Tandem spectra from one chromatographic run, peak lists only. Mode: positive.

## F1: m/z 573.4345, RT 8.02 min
	(573.4354 100)
	(430.2844 24)
	(224.8793 21)
	(553.6740 18)
	(316.2196 18)
	(301.2208 16)
	(430.3133 16)
	(315.2470 16)
	(571.3561 13)
	(218.9202 12)
	(561.4376 12)
	(570.1817 12)
	(373.2298 11)
	(441.1606 10)
	(510.7746 10)
	(511.3280 9)
	(509.2060 8)
	(571.3942 8)

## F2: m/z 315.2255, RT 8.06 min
	(313.3665 100)
	(211.0821 83)
	(313.1622 77)
	(290.2869 57)
	(275.1091 15)
	(274.3108 11)
	(161.9477 9)
	(200.8711 9)

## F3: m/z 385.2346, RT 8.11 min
	(385.2352 100)
	(315.2286 15)
	(293.2785 11)
	(271.8407 10)
	(383.2906 9)
	(314.2937 9)
	(383.2200 8)
	(287.1229 8)
	(95.0874 7)
	(237.2184 7)
	(369.2914 7)
	(316.2296 7)
	(324.2545 7)
	(367.3510 5)
	(366.3713 5)
	(383.2613 5)
	(383.3387 5)
	(317.2078 4)

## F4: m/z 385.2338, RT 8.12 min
	(385.2315 100)
	(383.3131 12)
	(189.0504 9)
	(315.2275 8)
	(241.2014 7)
	(369.8268 7)
	(318.8438 6)
	(210.8708 6)
	(273.1842 6)
	(383.2798 6)
	(316.2300 6)
	(383.2202 6)
	(103.0716 6)
	(299.2492 5)
	(95.0816 5)
	(313.6763 5)
	(344.3576 5)
	(317.9879 5)

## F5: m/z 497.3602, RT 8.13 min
	(497.3555 100)
	(381.2791 48)
	(466.3195 32)
	(440.3235 25)
	(495.3387 23)
	(439.3167 23)
	(423.2892 22)
	(226.9550 21)
	(495.8281 14)
	(413.3040 13)
	(466.8245 13)
	(362.9289 13)
	(379.0969 12)
	(294.9439 12)
	(316.2313 12)
	(342.2593 12)
	(107.8748 12)
	(283.9163 12)

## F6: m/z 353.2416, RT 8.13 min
	(353.2417 100)
	(315.2214 18)
	(106.0797 16)
	(173.1185 16)
	(313.2865 16)
	(74.9318 16)
	(331.3043 16)
	(351.2896 14)
	(318.3429 13)
	(247.2312 12)
	(314.3040 12)
	(332.2956 11)
	(295.2824 10)
	(351.1794 10)
	(265.2472 10)
	(215.0648 9)
	(288.1947 9)
	(315.2822 9)

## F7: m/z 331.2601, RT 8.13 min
	(331.2610 100)
	(157.1260 54)
	(329.2406 33)
	(258.8474 31)

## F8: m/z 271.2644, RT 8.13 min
	(269.1269 100)
	(140.9852 94)
	(77.0554 15)

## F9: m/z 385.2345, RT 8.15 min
	(385.2364 100)
	(368.3411 21)
	(268.7942 16)
	(313.7929 13)
	(382.2932 12)
	(108.0920 12)
	(219.2070 11)
	(252.8689 11)
	(383.3329 11)
	(315.2294 10)
	(288.3436 10)
	(315.2577 10)
	(245.8448 9)
	(380.4586 9)
	(199.1428 9)
	(273.2207 9)
	(383.2706 9)
	(288.1273 9)

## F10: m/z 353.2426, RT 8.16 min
	(353.2448 100)
	(313.2960 54)
	(331.2969 54)
	(155.1341 46)
	(332.3050 37)
	(295.2861 23)
	(267.8585 21)
	(315.2789 19)
	(351.2804 18)
	(117.9887 9)
	(317.0909 7)

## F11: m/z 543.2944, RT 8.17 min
	(543.2954 100)
	(423.3466 39)
	(142.9369 30)
	(175.1412 25)
	(539.8625 25)
	(464.3371 22)
	(350.0659 22)
	(540.3528 21)
	(406.4603 20)
	(217.1749 20)
	(200.9503 19)
	(375.2788 19)
	(331.2057 18)
	(530.1675 18)
	(540.3853 17)
	(217.1074 17)
	(249.2239 17)
	(420.3359 17)

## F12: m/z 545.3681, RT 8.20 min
	(545.3734 100)
	(543.2916 80)
	(444.2894 59)
	(108.0714 43)
	(424.3563 41)
	(142.9299 40)
	(415.9077 38)
	(478.2144 38)
	(530.4651 38)
	(500.4241 37)
	(209.1233 33)
	(319.1430 32)
	(482.4280 32)
	(543.3891 29)
	(543.3293 28)
	(134.9728 27)
	(471.3148 27)
	(398.7368 23)

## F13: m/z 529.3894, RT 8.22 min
	(495.8405 100)
	(320.7696 52)
	(495.3422 48)
	(526.8357 46)
	(142.9379 43)
	(465.3963 42)
	(509.3902 38)
	(449.2066 37)
	(497.3163 36)
	(219.1323 35)
	(277.0998 35)
	(527.3576 34)
	(361.9201 32)
	(133.0809 32)
	(527.2795 32)
	(324.0538 31)
	(469.2815 30)
	(493.5110 27)

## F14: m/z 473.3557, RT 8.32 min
	(108.0900 100)
	(173.1466 85)
	(115.1117 82)
	(233.1712 77)
	(437.2384 74)
	(471.3622 68)
	(141.0941 62)
	(270.9850 60)
	(117.0900 57)
	(100.8730 55)
	(430.7885 55)
	(116.9275 49)
	(212.2548 49)
	(271.1587 38)
	(471.3276 34)
	(437.2735 15)
	(451.3142 9)
	(315.6750 8)

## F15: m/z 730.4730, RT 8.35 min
	(730.4821 100)
	(727.4532 53)
	(699.9405 28)
	(661.4921 26)
	(664.4233 25)
	(457.3680 24)
	(727.9411 24)
	(556.8870 24)
	(694.9419 24)
	(696.9581 24)
	(715.5334 24)
	(287.1992 23)
	(593.1300 23)
	(699.4564 22)
	(367.1948 21)
	(401.2563 21)
	(595.3569 21)
	(430.9248 21)

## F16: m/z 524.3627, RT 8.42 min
	(524.3594 100)
	(191.0564 5)
	(274.1691 5)
	(285.2866 5)
	(507.4115 4)
	(133.9849 4)
	(508.4163 4)
	(509.4849 4)
	(299.2497 4)
	(273.1649 4)
	(320.8697 4)
	(521.3874 3)
	(259.1712 3)
	(456.1983 3)
	(518.8176 3)
	(522.3369 3)
	(168.0990 3)
	(490.3198 3)

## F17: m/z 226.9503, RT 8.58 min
	(158.9655 100)
	(93.0491 37)
	(205.1360 35)
	(211.1341 29)
	(143.9477 23)
	(159.0004 14)

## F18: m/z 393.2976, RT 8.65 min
	(149.0245 100)
	(393.2988 74)
	(150.0247 44)
	(167.0327 25)
	(85.9520 16)
	(280.1601 16)
	(377.3754 15)
	(279.1516 14)
	(96.8678 13)
	(254.7655 12)
	(175.9587 12)
	(327.2365 11)
	(377.7660 11)
	(147.1196 10)
	(255.2073 10)
	(368.8141 10)
	(391.3005 10)
	(276.2727 9)

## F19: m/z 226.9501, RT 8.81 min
	(158.9642 100)
	(120.8641 30)
	(209.1549 29)
	(225.1033 24)
	(90.9739 22)
	(142.9917 12)
	(123.0897 3)

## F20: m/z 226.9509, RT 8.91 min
	(158.9639 100)
	(225.1038 25)
	(211.1229 20)
	(225.1366 15)
	(226.9470 11)

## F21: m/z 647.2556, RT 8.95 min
	(232.9059 100)
	(582.4006 39)
	(164.9186 32)
	(582.9020 30)
	(583.3934 19)
	(647.2574 17)
	(579.2623 16)
	(622.6934 15)
	(234.9009 15)
	(625.4081 13)
	(644.7681 12)
	(142.9445 12)
	(278.9284 12)
	(644.3942 12)
	(511.2922 11)
	(311.2069 11)
	(378.8900 11)
	(643.8688 11)

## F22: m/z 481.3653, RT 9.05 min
	(481.3644 100)
	(365.2843 83)
	(366.8784 51)
	(479.2333 44)
	(479.3575 42)
	(478.3884 39)
	(255.0481 37)
	(318.0310 37)
	(408.2918 36)
	(450.7564 35)
	(99.0424 35)
	(252.0627 31)
	(442.2988 31)
	(280.8932 29)
	(355.2534 29)
	(413.2614 29)
	(315.9969 28)
	(362.9321 27)

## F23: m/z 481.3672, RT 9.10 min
	(481.3604 100)
	(441.2988 28)
	(393.3143 25)
	(479.3388 23)
	(366.2762 21)
	(442.3153 21)
	(365.2599 20)
	(423.3275 20)
	(409.2895 18)
	(365.2888 17)
	(379.2755 17)
	(408.3318 16)
	(162.9395 15)
	(365.3169 15)
	(260.1782 14)
	(339.2617 13)
	(299.1807 10)
	(475.9491 8)

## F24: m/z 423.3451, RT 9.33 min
	(423.3392 100)
	(154.8862 14)
	(421.2371 13)
	(371.8044 11)
	(354.0459 10)
	(421.3842 10)
	(329.2406 9)
	(352.9084 9)
	(408.1866 8)
	(295.1388 7)
	(418.3989 7)
	(301.0077 7)
	(403.3556 4)
	(419.8046 4)
	(120.1364 3)
	(236.7280 3)

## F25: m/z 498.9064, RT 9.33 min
	(226.9498 100)
	(362.9250 35)
	(158.9628 18)
	(363.9332 14)
	(226.9852 10)
	(430.9491 10)
	(209.0827 10)
	(497.3771 9)
	(231.8537 9)
	(457.3376 9)
	(497.2906 9)
	(97.0224 9)
	(144.9354 9)
	(182.0748 9)
	(435.1639 9)
	(157.8228 8)
	(455.3096 8)
	(331.3095 8)

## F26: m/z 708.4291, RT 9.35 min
	(640.4441 100)
	(640.9459 75)
	(641.4483 38)
	(706.4683 26)
	(676.9650 18)
	(226.9540 18)
	(496.8367 16)
	(263.1075 16)
	(285.1719 16)
	(642.4247 14)
	(704.9509 14)
	(706.0822 14)
	(270.2120 14)
	(469.4019 14)
	(617.4791 13)
	(641.9446 13)
	(639.2757 13)
	(211.1281 13)

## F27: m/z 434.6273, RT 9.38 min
	(345.0192 100)
	(319.9039 87)
	(226.9524 83)
	(301.2082 75)
	(432.4111 75)
	(227.9639 68)
	(375.2974 68)
	(320.8658 66)
	(165.1342 62)
	(184.8865 60)
	(228.9566 60)
	(388.8469 58)
	(149.0253 57)
	(299.1943 53)
	(432.4670 30)
	(234.1110 17)
	(431.5280 15)
	(205.1444 11)

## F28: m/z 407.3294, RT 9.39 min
	(407.3274 100)
	(270.9752 16)
	(226.9472 11)
	(251.1345 10)
	(273.1690 10)
	(365.4160 9)
	(405.6538 9)
	(328.3244 9)
	(206.0464 8)
	(296.7758 8)
	(405.1809 8)
	(209.9472 8)
	(354.7096 8)
	(250.1766 8)
	(340.3588 7)
	(405.3171 7)
	(329.2416 7)
	(158.9627 7)

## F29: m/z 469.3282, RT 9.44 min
	(469.3281 100)
	(336.9266 44)
	(291.2334 40)
	(450.2531 35)
	(467.2986 35)
	(448.3546 31)
	(467.3748 31)
	(237.2857 30)
	(466.3718 29)
	(368.1982 27)
	(331.1321 24)
	(351.2242 13)
	(150.0401 5)
	(367.9061 4)

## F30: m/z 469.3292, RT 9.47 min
	(469.3253 100)
	(226.9511 17)
	(336.9304 16)
	(466.3671 15)
	(310.2105 15)
	(297.7605 15)
	(381.1888 14)
	(467.2787 14)
	(401.9381 13)
	(427.3747 13)
	(337.9907 12)
	(467.0981 11)
	(227.2224 7)

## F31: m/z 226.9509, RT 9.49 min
	(158.9638 100)
	(139.0850 60)
	(225.1158 55)
	(90.9778 46)
	(156.8970 45)
	(95.0819 34)
	(187.0804 31)
	(224.0688 19)
	(159.1136 17)

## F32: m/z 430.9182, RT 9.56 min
	(226.9518 100)
	(227.9576 12)
	(362.9291 10)
	(158.9649 10)
	(429.3367 7)
	(142.1217 6)
	(429.3801 6)
	(341.8430 6)
	(294.9420 6)
	(75.9551 6)
	(209.9929 6)
	(185.0191 6)
	(252.8685 6)
	(83.9084 5)
	(293.2064 5)
	(362.6999 5)
	(320.8689 4)
	(296.9912 4)

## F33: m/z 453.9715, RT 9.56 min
	(453.9729 100)
	(435.3062 22)
	(388.8503 20)
	(321.2077 16)
	(451.3809 16)
	(144.0907 15)
	(271.3286 15)
	(437.9345 15)
	(447.2970 15)
	(413.2806 13)
	(414.2806 12)
	(309.9086 9)
	(261.0130 9)
	(398.9464 7)
	(226.9491 5)
	(443.2861 4)
	(423.3390 3)

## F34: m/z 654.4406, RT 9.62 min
	(214.1535 100)
	(654.4385 64)
	(115.1095 59)
	(631.9460 58)
	(185.1358 53)
	(226.9518 53)
	(359.2744 47)
	(243.1776 45)
	(388.2897 44)
	(417.3006 43)
	(332.2232 41)
	(378.2643 40)
	(329.1865 39)
	(516.9736 39)
	(628.7170 38)
	(270.9651 38)
	(601.4276 38)
	(623.4283 38)

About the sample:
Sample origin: Homo sapiens
Instrument: maXis
Study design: Skin swab samples were collected from 17 facial spots of one volunteer every day for 10 days to map the skin surface chemistry over time. Beauty products used by the subject were also analysed to relate skin molecules to product exposure.
Preparation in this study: Skin swabs extracted in 50% ethanol, analysed by LC-MS/MS on a Bruker maXis qTOF.
Material: facial skin swab
Time: day 5
Study: 3D molecular analysis of skin surface Time Course -man-Face. MS/MS Data
